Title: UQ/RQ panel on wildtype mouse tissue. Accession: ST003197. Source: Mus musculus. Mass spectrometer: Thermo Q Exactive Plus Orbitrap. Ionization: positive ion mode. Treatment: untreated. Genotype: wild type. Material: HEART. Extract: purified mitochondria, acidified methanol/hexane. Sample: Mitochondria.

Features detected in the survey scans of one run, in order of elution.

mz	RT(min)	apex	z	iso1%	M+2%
920.709	8.68	2.2e4	-	-	-
751.525	8.68	2.0e4	-	-	-
639.617	8.68	1.8e4	-	-	-
891.682	8.69	1.7e4	-	-	-
819.600	8.69	1.6e4	-	-	-
832.645	8.69	1.4e4	-	-	-
685.406	8.70	6.3e4	-	-	-
790.589	8.71	1.4e4	-	-	-
673.529	8.71	1.9e4	-	-	-
686.417	8.71	3.5e4	-	-	-
611.617	8.71	2.8e4	-	-	-
923.761	8.71	2.6e4	-	-	-
702.535	8.71	2.2e4	-	-	-
911.711	8.71	2.1e4	1	60	-
894.714	8.71	2.0e4	-	-	-
867.692	8.71	1.8e4	1	67	-
639.618	8.71	1.6e4	-	-	-
871.714	8.71	1.6e4	-	-	-
811.564	8.71	1.5e4	-	-	-
885.700	8.71	1.4e4	-	-	-
767.532	8.72	2.3e4	-	-	-
601.470	8.72	1.8e4	-	-	-
656.526	8.72	1.9e4	-	-	-
649.442	8.72	1.9e4	-	-	-
863.615	8.72	1.8e4	-	-	-
724.515	8.72	1.4e4	-	-	-
774.445	8.72	1.8e4	-	-	-
748.552	8.72	2.1e4	-	-	-
894.704	8.73	2.0e4	-	-	-
690.526	8.73	1.8e4	-	-	-
730.563	8.73	2.4e4	-	-	-
666.467	8.73	1.9e4	-	-	-
907.850	8.73	1.9e4	-	-	-
677.490	8.73	1.8e4	-	-	-
701.408	8.74	2.6e4	-	-	-
792.586	8.74	2.3e4	-	-	-
751.532	8.74	2.3e4	-	-	-
649.432	8.74	2.1e4	-	-	-
776.584	8.74	1.9e4	1	65	-
757.460	8.74	1.6e4	-	-	-
910.696	8.74	1.6e4	-	-	-
721.495	8.74	1.5e4	-	-	-
682.483	8.74	2.0e4	-	-	-
710.514	8.74	1.5e4	-	-	-
836.581	8.75	2.0e4	-	-	-
870.708	8.75	1.8e4	-	-	-
923.753	8.75	1.7e4	-	-	-
648.463	8.75	1.6e4	-	-	-
883.678	8.75	1.5e4	-	-	-
797.529	8.75	1.5e4	-	-	-
774.452	8.75	2.3e4	-	-	-
923.769	8.75	2.0e4	-	-	-
885.691	8.75	1.9e4	-	-	-
643.369	8.75	1.8e4	-	-	-
633.636	8.75	1.8e4	-	-	-
937.719	8.75	1.7e4	-	-	-
935.708	8.75	1.7e4	-	-	-
700.552	8.75	1.6e4	-	-	-
707.486	8.75	1.5e4	-	-	-
912.717	8.75	1.5e4	1	89	-
962.917	8.75	1.5e4	-	-	-
907.661	8.75	2.1e4	-	-	-
748.555	8.75	2.1e4	-	-	-
751.527	8.76	1.7e4	-	-	-
679.484	8.77	3.2e4	-	-	-
732.550	8.77	2.3e4	-	-	-
645.507	8.77	1.9e4	-	-	-
774.589	8.77	1.5e4	-	-	-
610.615	8.77	5.7e4	-	-	-
750.524	8.77	2.6e4	-	-	-
643.369	8.77	1.7e4	-	-	-
774.442	8.77	1.6e4	-	-	-
673.538	8.77	1.6e4	-	-	-
659.512	8.77	1.6e4	-	-	-
693.470	8.77	1.5e4	-	-	-
744.587	8.78	1.5e4	-	-	-
907.670	8.78	1.8e4	-	-	-
797.523	8.78	1.5e4	-	-	-
871.707	8.79	1.4e4	-	-	-
735.536	8.79	1.4e4	-	-	-
746.564	8.79	1.7e4	-	-	-
935.702	8.79	1.7e4	-	-	-
884.687	8.79	1.6e4	-	-	-
633.646	8.79	1.5e4	-	-	-
751.534	8.79	1.8e4	-	-	-
880.613	8.80	1.8e4	-	-	-
796.530	8.80	2.5e4	1	46	-
726.453	8.81	1.7e4	-	-	-
879.612	8.81	2.5e4	-	-	-
793.596	8.81	2.2e4	-	-	-
748.547	8.81	2.0e4	-	-	-
896.725	8.81	2.7e4	-	-	-
867.685	8.81	2.0e4	-	-	-
689.529	8.81	1.7e4	-	-	-
811.564	8.81	1.7e4	-	-	-
832.642	8.81	1.6e4	-	-	-
624.605	8.81	1.6e4	-	-	-
870.707	8.81	1.6e4	-	-	-
677.484	8.81	1.9e4	-	-	-
617.471	8.81	1.5e4	-	-	-
732.556	8.82	2.6e4	1	46	-
682.487	8.82	1.9e4	-	-	-
614.485	8.82	2.9e4	-	-	-
790.587	8.82	1.5e4	-	-	-
923.753	8.82	2.6e4	-	-	-
894.707	8.82	1.9e4	-	-	-
898.746	8.82	1.7e4	-	-	-
902.541	8.83	2.4e4	-	-	-
767.534	8.83	1.9e4	-	-	-
749.545	8.83	1.6e4	-	-	-
762.562	8.83	1.5e4	-	-	-
794.607	8.83	1.5e4	-	-	-
744.576	8.83	1.5e4	-	-	-
879.620	8.83	2.0e4	-	-	-
649.435	8.83	1.9e4	-	-	-
854.586	8.83	1.7e4	-	-	-
686.417	8.84	4.0e4	-	-	-
835.579	8.84	2.2e4	-	-	-
911.701	8.84	1.9e4	-	-	-
834.590	8.84	1.5e4	-	-	-
817.453	8.84	3.4e4	-	-	-
923.768	8.84	2.2e4	-	-	-
903.544	8.84	2.0e4	1	50	-
611.355	8.84	1.6e4	1	29	-
863.618	8.84	1.6e4	-	-	-
639.616	8.84	1.6e4	-	-	-
832.629	8.84	1.5e4	-	-	-
797.531	8.84	1.5e4	-	-	-
746.563	8.85	1.6e4	-	-	-
666.463	8.85	1.5e4	-	-	-
614.490	8.85	2.5e4	-	-	-
610.631	8.86	5.6e4	-	-	-
713.444	8.86	2.6e4	1	29	-
693.472	8.86	1.5e4	-	-	-
643.363	8.86	1.4e4	-	-	-
705.509	8.86	1.4e4	-	-	-
767.539	8.86	1.7e4	-	-	-
641.593	8.87	1.6e4	-	-	-
907.669	8.87	1.8e4	-	-	-
885.693	8.87	1.6e4	1	75	-
761.589	8.87	1.4e4	-	-	-
774.584	8.88	1.7e4	-	-	-
760.865	8.89	1.5e4	1	64	-
923.755	8.89	1.5e4	-	-	-
659.506	8.89	1.4e4	-	-	-
751.524	8.90	2.0e4	-	-	-
656.524	8.90	1.5e4	-	-	-
610.615	8.90	5.6e4	-	-	-
730.424	8.90	2.7e4	-	-	-
748.552	8.90	2.1e4	-	-	-
867.683	8.90	1.5e4	-	-	-
912.720	8.90	1.4e4	-	-	-
689.535	8.91	1.5e4	-	-	-
792.576	8.91	1.8e4	-	-	-
710.502	8.91	1.5e4	-	-	-
909.692	8.92	2.2e4	-	-	-
601.469	8.92	2.0e4	-	-	-
884.686	8.92	1.6e4	-	-	-
701.400	8.92	1.8e4	-	-	-
834.595	8.92	1.6e4	-	-	-
733.557	8.92	1.5e4	-	-	-
730.550	8.93	2.0e4	-	-	-
649.443	8.93	1.8e4	-	-	-
746.564	8.93	1.7e4	-	-	-
880.617	8.93	1.8e4	-	-	-
832.646	8.94	1.4e4	-	-	-
776.582	8.94	1.7e4	-	-	-
648.467	8.94	1.4e4	-	-	-
774.449	8.94	2.0e4	-	-	-
649.435	8.94	1.4e4	-	-	-
912.718	8.94	1.4e4	1	90	-
883.680	8.94	1.4e4	-	-	-
707.487	8.95	1.4e4	-	-	-
777.580	8.96	1.6e4	-	-	-
819.605	8.96	1.5e4	-	-	-
605.422	8.96	1.5e4	-	-	-
673.530	8.96	1.4e4	-	-	-
922.725	8.97	1.6e4	-	-	-
896.722	8.97	3.0e4	-	-	-
923.767	8.97	2.1e4	-	-	-
751.525	8.97	2.0e4	-	-	-
649.446	8.97	1.8e4	-	-	-
946.722	8.97	1.7e4	-	-	-
854.583	8.97	1.5e4	1	53	-
610.615	8.98	6.0e4	-	-	-
879.608	8.98	2.5e4	-	-	-
774.451	8.98	2.3e4	-	-	-
907.660	8.98	2.2e4	-	-	-
760.579	8.98	2.1e4	-	-	-
643.369	8.98	1.8e4	-	-	-
858.664	8.98	1.6e4	-	-	-
867.696	8.98	1.6e4	-	-	-
834.588	8.98	1.6e4	-	-	-
797.543	8.98	1.5e4	-	-	-
649.437	8.98	1.6e4	-	-	-
648.463	8.98	1.5e4	-	-	-
749.541	8.98	1.4e4	-	-	-
710.510	8.99	1.7e4	-	-	-
835.585	8.99	2.0e4	-	-	-
639.617	8.99	1.4e4	-	-	-
832.635	8.99	1.4e4	-	-	-
660.493	9.00	2.6e4	-	-	-
682.485	9.00	1.9e4	-	-	-
677.481	9.00	1.6e4	-	-	-
884.680	9.00	1.5e4	-	-	-
871.712	9.00	1.5e4	-	-	-
912.717	9.00	1.4e4	-	-	-
775.581	9.00	1.4e4	-	-	-
726.454	9.00	1.8e4	-	-	-
793.597	9.01	1.8e4	-	-	-
649.447	9.01	1.6e4	-	-	-
761.586	9.01	1.5e4	-	-	-
894.709	9.01	2.0e4	-	-	-
721.497	9.01	1.6e4	-	-	-
748.552	9.02	2.2e4	-	-	-
638.641	9.02	2.4e4	-	-	-
907.656	9.02	1.4e4	-	-	-
614.489	9.02	2.6e4	-	-	-
727.470	9.02	1.4e4	-	-	-
867.687	9.03	1.8e4	-	-	-
726.460	9.04	1.6e4	-	-	-
645.503	9.04	2.1e4	-	-	-
701.403	9.05	2.6e4	-	-	-
713.445	9.05	2.4e4	-	-	-
920.710	9.05	2.2e4	-	-	-
923.763	9.05	2.0e4	1	51	-
774.579	9.05	1.7e4	-	-	-
638.619	9.05	2.6e4	-	-	-
774.590	9.05	1.7e4	-	-	-
762.566	9.05	1.4e4	-	-	-
774.442	9.05	1.5e4	-	-	-
673.537	9.05	1.7e4	-	-	-
689.528	9.06	1.9e4	-	-	-
710.506	9.06	1.7e4	-	-	-
727.467	9.06	1.6e4	-	-	-
791.546	9.06	1.6e4	-	-	-
631.547	9.06	3.4e4	1	16	-
894.704	9.06	2.0e4	-	-	-
907.657	9.06	2.0e4	-	-	-
907.854	9.06	2.0e4	-	-	-
863.621	9.06	2.0e4	-	-	-
774.448	9.06	2.0e4	-	-	-
605.416	9.06	1.9e4	-	-	-
880.610	9.06	1.7e4	-	-	-
832.646	9.06	1.7e4	-	-	-
776.582	9.06	1.7e4	-	-	-
643.370	9.06	1.6e4	-	-	-
883.681	9.06	1.6e4	-	-	-
898.743	9.06	1.5e4	-	-	-
751.529	9.06	2.0e4	-	-	-
793.592	9.07	1.8e4	-	-	-
811.564	9.07	1.5e4	-	-	-
922.737	9.07	1.9e4	-	-	-
649.439	9.07	1.8e4	-	-	-
666.464	9.07	1.5e4	-	-	-
748.554	9.08	1.9e4	-	-	-
701.405	9.08	4.9e4	1	49	-
690.526	9.08	1.8e4	-	-	-
917.704	9.08	2.1e4	-	-	-
791.557	9.08	1.8e4	-	-	-
935.694	9.08	1.7e4	-	-	-
885.698	9.08	1.5e4	-	-	-
834.594	9.09	1.8e4	-	-	-
751.523	9.10	1.9e4	-	-	-
835.589	9.10	1.5e4	-	-	-
879.604	9.10	2.6e4	-	-	-
687.394	9.10	1.4e4	-	-	-
937.721	9.10	1.4e4	-	-	-
832.631	9.10	1.4e4	-	-	-
922.730	9.10	2.0e4	-	-	-
611.619	9.11	2.7e4	-	-	-
869.706	9.11	2.6e4	-	-	-
835.577	9.11	2.3e4	-	-	-
673.535	9.11	1.6e4	-	-	-
656.526	9.11	1.5e4	-	-	-
797.537	9.11	1.5e4	-	-	-
913.720	9.11	1.4e4	-	-	-
774.571	9.11	1.4e4	-	-	-
638.619	9.11	2.9e4	-	-	-
677.479	9.11	1.6e4	-	-	-
788.896	9.11	2.9e4	-	-	-
897.723	9.11	2.2e4	-	-	-
793.596	9.12	2.5e4	-	-	-
730.563	9.12	2.3e4	-	-	-
724.516	9.12	1.7e4	-	-	-
605.423	9.12	1.6e4	-	-	-
610.630	9.12	5.6e4	-	-	-
697.659	9.12	1.9e4	-	-	-
659.510	9.12	1.6e4	-	-	-
791.562	9.12	1.5e4	-	-	-
789.899	9.13	1.8e4	1	37	-
617.469	9.13	1.7e4	-	-	-
601.473	9.13	1.9e4	-	-	-
731.492	9.14	2.2e4	-	-	-
748.555	9.14	2.1e4	-	-	-
819.600	9.14	1.7e4	-	-	-
733.552	9.14	1.5e4	-	-	-
610.616	9.14	5.7e4	-	-	-
923.756	9.14	2.2e4	1	43	-
911.714	9.14	2.0e4	-	-	-
894.707	9.14	1.8e4	-	-	-
832.644	9.14	1.6e4	-	-	-
907.656	9.14	1.8e4	-	-	-
751.532	9.14	1.7e4	-	-	-
639.617	9.15	1.4e4	-	-	-
885.686	9.15	1.8e4	-	-	-
834.596	9.15	1.7e4	-	-	-
894.715	9.15	1.7e4	-	-	-
744.575	9.15	1.7e4	-	-	-
777.584	9.15	1.6e4	-	-	-
690.522	9.15	1.5e4	-	-	-
774.589	9.16	1.5e4	-	-	-
762.561	9.16	1.6e4	-	-	-
610.631	9.16	6.1e4	-	-	-
638.642	9.16	2.5e4	-	-	-
909.697	9.16	2.1e4	-	-	-
920.704	9.17	1.7e4	-	-	-
693.468	9.17	1.5e4	-	-	-
923.767	9.17	1.9e4	-	-	-
834.590	9.17	1.7e4	-	-	-
611.633	9.17	2.7e4	-	-	-
790.586	9.17	1.7e4	-	-	-
775.579	9.17	1.5e4	-	-	-
793.597	9.17	2.2e4	-	-	-
686.530	9.17	2.0e4	-	-	-
832.634	9.17	1.5e4	-	-	-
710.506	9.18	1.9e4	-	-	-
601.461	9.18	1.6e4	-	-	-
617.592	9.18	1.5e4	-	-	-
629.502	9.18	1.9e4	-	-	-
788.616	9.18	1.7e4	-	-	-
686.418	9.18	3.8e4	-	-	-
753.517	9.18	2.0e4	-	-	-
705.509	9.18	1.6e4	-	-	-
774.579	9.18	1.6e4	-	-	-
648.473	9.18	1.5e4	-	-	-
746.572	9.19	1.6e4	-	-	-
922.740	9.19	1.8e4	-	-	-
907.652	9.19	1.6e4	-	-	-
792.582	9.19	2.2e4	-	-	-
701.401	9.19	1.9e4	-	-	-
610.630	9.20	5.9e4	-	-	-
911.707	9.20	2.1e4	-	-	-
854.581	9.20	1.7e4	-	-	-
673.531	9.20	2.0e4	-	-	-
880.617	9.20	2.0e4	-	-	-
717.561	9.20	1.5e4	-	-	-
669.427	9.21	2.9e4	-	-	-
911.714	9.21	2.1e4	-	-	-
751.522	9.21	2.1e4	-	-	-
863.618	9.21	1.7e4	-	-	-
710.513	9.21	1.7e4	-	-	-
834.596	9.21	1.7e4	-	-	-
884.685	9.21	1.4e4	-	-	-
898.755	9.22	1.7e4	-	-	-
617.470	9.22	1.6e4	-	-	-
923.755	9.22	1.7e4	-	-	-
946.721	9.22	1.6e4	-	-	-
935.884	9.22	1.5e4	-	-	-
641.592	9.23	1.7e4	-	-	-
659.512	9.24	1.5e4	-	-	-
614.486	9.24	2.8e4	-	-	-
686.544	9.24	2.5e4	-	-	-
727.463	9.24	1.7e4	-	-	-
638.644	9.25	2.5e4	-	-	-
649.443	9.25	1.6e4	-	-	-
911.714	9.25	1.9e4	-	-	-
633.639	9.25	1.7e4	-	-	-
907.661	9.25	1.5e4	-	-	-
867.684	9.25	1.4e4	-	-	-
751.529	9.26	2.0e4	-	-	-
622.441	9.26	1.5e4	-	-	-
883.689	9.26	1.4e4	-	-	-
693.482	9.26	1.7e4	-	-	-
753.512	9.26	2.4e4	-	-	-
605.417	9.26	2.1e4	-	-	-
880.610	9.26	1.8e4	-	-	-
677.485	9.26	1.7e4	-	-	-
746.562	9.26	1.6e4	-	-	-
898.741	9.26	1.4e4	-	-	-
730.554	9.27	2.1e4	-	-	-
727.460	9.27	1.9e4	-	-	-
883.681	9.27	1.7e4	-	-	-
791.558	9.27	1.6e4	-	-	-
733.554	9.28	1.5e4	-	-	-
923.759	9.28	1.9e4	-	-	-
907.656	9.28	1.8e4	-	-	-
777.580	9.28	1.7e4	1	46	-
854.590	9.28	1.7e4	-	-	-
811.563	9.28	1.4e4	-	-	-
649.449	9.28	1.5e4	-	-	-
834.603	9.28	1.6e4	-	-	-
935.698	9.30	1.7e4	-	-	-
834.590	9.30	1.7e4	-	-	-
790.587	9.30	1.6e4	-	-	-
751.521	9.30	1.9e4	-	-	-
885.688	9.30	1.6e4	-	-	-
937.722	9.30	1.5e4	-	-	-
837.587	9.30	1.4e4	-	-	-
638.619	9.30	2.7e4	-	-	-
